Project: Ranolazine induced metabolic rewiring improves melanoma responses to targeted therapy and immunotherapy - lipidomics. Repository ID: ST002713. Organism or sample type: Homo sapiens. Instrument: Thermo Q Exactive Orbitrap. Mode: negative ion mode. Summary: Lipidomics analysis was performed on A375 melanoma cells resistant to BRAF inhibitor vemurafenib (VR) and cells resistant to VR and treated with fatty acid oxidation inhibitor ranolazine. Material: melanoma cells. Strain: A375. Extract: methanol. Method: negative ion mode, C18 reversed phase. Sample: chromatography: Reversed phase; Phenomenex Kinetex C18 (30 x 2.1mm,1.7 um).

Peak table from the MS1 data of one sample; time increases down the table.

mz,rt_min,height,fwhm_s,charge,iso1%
501.3081,4.48,2.5e4,10,-,-
550.2512,4.48,2.5e4,8,-,-
483.3700,4.48,2.4e4,3,-,-
554.2829,4.48,2.4e4,4,-,-
475.2197,4.48,4.1e4,57,-,-
529.3020,4.48,3.1e4,39,-,-
290.9693,4.48,3.1e4,24,-,-
441.2864,4.48,3.1e4,17,-,-
269.1510,4.48,3.0e4,4,-,-
441.3229,4.48,3.0e4,25,-,-
552.2668,4.48,2.9e4,24,-,-
531.2446,4.48,2.8e4,17,-,-
357.2653,4.48,2.6e4,5,-,-
299.0775,4.48,2.5e4,17,-,-
393.2142,4.49,3.2e4,35,-,-
513.2699,4.49,2.9e4,20,-,-
559.3134,4.49,2.9e4,16,-,-
242.1115,4.49,2.7e4,21,-,-
135.0442,4.49,2.2e4,3,-,-
531.2816,4.49,4.5e4,58,-,-
457.2816,4.49,4.0e4,54,-,-
461.2041,4.49,3.5e4,25,-,-
531.3183,4.49,3.3e4,15,-,-
419.2660,4.49,3.2e4,11,-,-
421.2457,4.50,3.2e4,21,-,-
535.2773,4.50,2.9e4,8,-,-
397.2966,4.50,2.8e4,13,-,-
511.2761,4.50,2.5e4,3,-,-
301.1446,4.50,2.5e4,5,-,-
377.1827,4.51,3.2e4,22,-,-
427.3072,4.51,2.9e4,23,-,-
478.2534,4.51,2.7e4,23,-,-
513.3074,4.51,2.6e4,3,-,-
449.2947,4.51,2.2e4,5,-,-
199.0610,4.51,3.8e4,63,-,-
467.3748,4.51,3.5e4,32,-,-
495.2818,4.51,3.4e4,13,-,-
212.1291,4.51,2.7e4,7,-,-
288.9957,4.51,2.6e4,16,-,-
347.1357,4.51,2.6e4,14,-,-
287.1142,4.52,1.3e5,91,-,-
436.2066,4.52,1.0e5,68,-,-
389.1826,4.52,9.3e4,107,-,-
285.1349,4.52,8.6e4,78,-,-
375.1668,4.52,7.4e4,71,-,-
391.1986,4.52,7.4e4,67,-,-
303.1454,4.52,5.7e4,67,-,-
183.0365,4.52,5.5e4,23,-,-
377.2191,4.52,3.9e4,60,-,-
419.1937,4.52,3.8e4,55,-,-
475.2922,4.52,3.4e4,35,-,-
204.9729,4.52,3.0e4,11,-,-
295.1556,4.52,2.8e4,12,-,-
425.2916,4.52,2.7e4,9,-,-
164.0709,4.52,2.6e4,4,-,-
363.1671,4.52,2.5e4,2,-,-
413.2914,4.52,2.4e4,3,-,-
193.0865,4.52,2.2e4,5,-,-
217.1080,4.53,1.0e5,96,-,-
333.1562,4.53,9.9e4,82,-,-
373.1516,4.53,4.9e4,66,-,-
501.2716,4.53,4.4e4,64,-,-
491.2875,4.53,4.1e4,59,-,-
443.1932,4.53,4.0e4,60,-,-
495.4429,4.53,3.6e4,37,-,-
318.1644,4.53,3.1e4,25,-,-
340.2944,4.53,2.7e4,3,-,-
203.0922,4.53,2.3e4,6,-,-
463.2564,4.53,3.4e4,33,-,-
274.1383,4.53,3.2e4,46,-,-
411.2030,4.53,3.2e4,36,-,-
455.3022,4.53,2.6e4,7,-,-
551.3081,4.53,2.6e4,15,-,-
439.3071,4.53,2.4e4,2,-,-
329.1977,4.54,4.4e4,58,-,-
496.2410,4.54,3.2e4,13,-,-
241.0719,4.54,3.1e4,45,-,-
374.1914,4.54,2.6e4,13,-,-
508.2404,4.54,2.6e4,10,-,-
415.2711,4.54,2.5e4,5,-,-
181.0535,4.54,2.1e4,2,-,-
271.1921,4.55,6.4e4,77,-,-
447.2609,4.55,3.7e4,24,-,-
194.0490,4.55,3.5e4,21,-,-
246.1067,4.55,2.5e4,2,-,-
172.1053,4.55,2.4e4,6,-,-
464.1781,4.55,2.3e4,3,-,-
391.2347,4.55,2.9e4,14,-,-
411.3124,4.55,2.8e4,8,-,-
533.3525,4.55,2.6e4,5,-,-
162.0189,4.56,2.5e4,6,-,-
432.2331,4.57,3.1e4,4,-,-
403.1621,4.57,2.7e4,25,-,-
453.2347,4.57,3.1e4,22,-,-
451.4528,4.57,2.9e4,21,-,-
480.2098,4.57,2.3e4,4,-,-
547.3129,4.58,3.3e4,24,-,-
499.2555,4.58,3.3e4,44,-,-
226.1448,4.58,3.0e4,7,-,-
371.2809,4.58,2.6e4,8,-,-
301.1298,4.58,9.7e4,97,-,-
361.1877,4.58,6.0e4,76,-,-
371.2445,4.58,3.1e4,24,-,-
575.3083,4.58,2.9e4,18,-,-
363.1671,4.58,2.6e4,12,-,-
300.1540,4.58,2.3e4,10,-,-
257.1034,4.59,1.4e5,109,-,-
387.2032,4.59,1.3e5,106,-,-
331.1406,4.59,1.1e5,96,-,-
343.1405,4.59,8.3e4,102,-,-
288.0312,4.59,8.3e4,55,-,-
283.1558,4.59,7.3e4,68,-,-
187.0608,4.59,6.8e4,70,-,-
267.1243,4.59,4.9e4,65,-,-
429.1769,4.59,3.7e4,35,-,-
507.2820,4.59,3.4e4,30,-,-
340.2037,4.59,3.1e4,8,-,-
239.2018,4.59,2.8e4,6,-,-
561.2915,4.59,2.6e4,13,-,-
215.0560,4.59,2.6e4,4,-,-
193.0866,4.59,2.6e4,10,-,-
465.4681,4.59,2.4e4,5,-,-
357.2654,4.59,2.2e4,5,-,-
203.0922,4.59,2.1e4,3,-,-
395.3173,4.60,2.3e4,6,-,-
159.9781,4.60,2.2e4,6,-,-
329.1759,4.60,3.6e4,42,-,-
633.6203,4.60,2.7e4,7,-,-
411.2394,4.61,2.4e4,6,-,-
511.2760,4.61,2.4e4,6,-,-
281.1251,4.61,2.3e4,2,-,-
357.1197,4.61,2.2e4,3,-,-
150.0664,4.62,4.1e4,12,-,-
212.1290,4.62,3.3e4,8,-,-
167.0819,4.62,3.2e4,9,-,-
417.1773,4.62,4.5e4,62,-,-
407.1942,4.62,3.5e4,23,-,-
451.2565,4.62,3.1e4,24,-,-
204.9729,4.62,2.7e4,7,-,-
165.0401,4.62,2.5e4,2,-,-
550.2516,4.62,2.4e4,3,-,-
491.2512,4.63,4.3e4,57,-,-
503.2874,4.63,4.2e4,57,-,-
437.2406,4.63,4.2e4,60,-,-
471.2239,4.63,4.0e4,57,-,-
417.1924,4.63,3.7e4,29,-,-
573.2919,4.63,2.8e4,6,-,-
481.4271,4.63,2.7e4,4,-,-
471.2969,4.63,2.6e4,9,-,-
374.1915,4.63,2.6e4,9,-,-
323.1504,4.63,2.5e4,2,-,-
316.1489,4.63,2.3e4,2,-,-
272.1227,4.63,2.3e4,7,-,-
391.3171,4.63,2.1e4,2,-,-
325.1668,4.63,4.5e4,62,-,-
228.1241,4.63,2.7e4,4,-,-
469.2800,4.63,2.3e4,6,-,-
223.1451,4.64,4.0e4,11,-,-
286.1665,4.64,3.9e4,8,-,-
211.1086,4.64,3.8e4,12,-,-
168.1023,4.64,3.5e4,12,-,-
269.1510,4.64,3.4e4,8,-,-
169.0975,4.64,2.7e4,7,-,-
158.0815,4.64,2.4e4,7,-,-
139.0867,4.64,2.2e4,3,-,-
535.3131,4.65,3.3e4,17,-,-
182.0817,4.65,2.3e4,4,-,-
543.2812,4.65,2.3e4,5,-,-
255.0879,4.65,7.5e4,70,-,-
311.1144,4.65,3.1e4,37,-,-
466.1938,4.65,2.6e4,7,-,-
371.1354,4.66,3.3e4,23,-,-
301.1445,4.66,2.6e4,3,-,-
181.0977,4.66,2.6e4,4,-,-
369.2288,4.66,2.6e4,16,-,-
367.2496,4.66,2.5e4,6,-,-
531.3183,4.66,2.4e4,5,-,-
358.1962,4.66,2.4e4,5,-,-
425.2915,4.66,2.4e4,3,-,-
415.2709,4.66,2.3e4,6,-,-
216.1240,4.67,3.2e4,13,-,-
157.0974,4.67,2.6e4,4,-,-
508.2403,4.67,3.0e4,7,-,-
501.3081,4.67,2.6e4,13,-,-
495.2814,4.67,2.5e4,4,-,-
375.2395,4.67,2.4e4,5,-,-
371.2809,4.67,2.3e4,7,-,-
259.1190,4.68,1.6e5,64,-,-
399.1667,4.68,4.2e4,59,-,-
385.1515,4.68,3.6e4,32,-,-
471.2971,4.68,2.2e4,2,-,-
361.1514,4.69,4.5e4,62,-,-
341.1248,4.69,4.4e4,57,-,-
233.1032,4.69,4.1e4,61,-,-
301.0933,4.69,3.6e4,33,-,-
522.2202,4.69,2.4e4,4,-,-
464.1784,4.69,2.3e4,5,-,-
557.2972,4.69,2.3e4,2,-,-
459.1885,4.69,2.3e4,4,-,-
463.2199,4.69,2.3e4,4,-,-
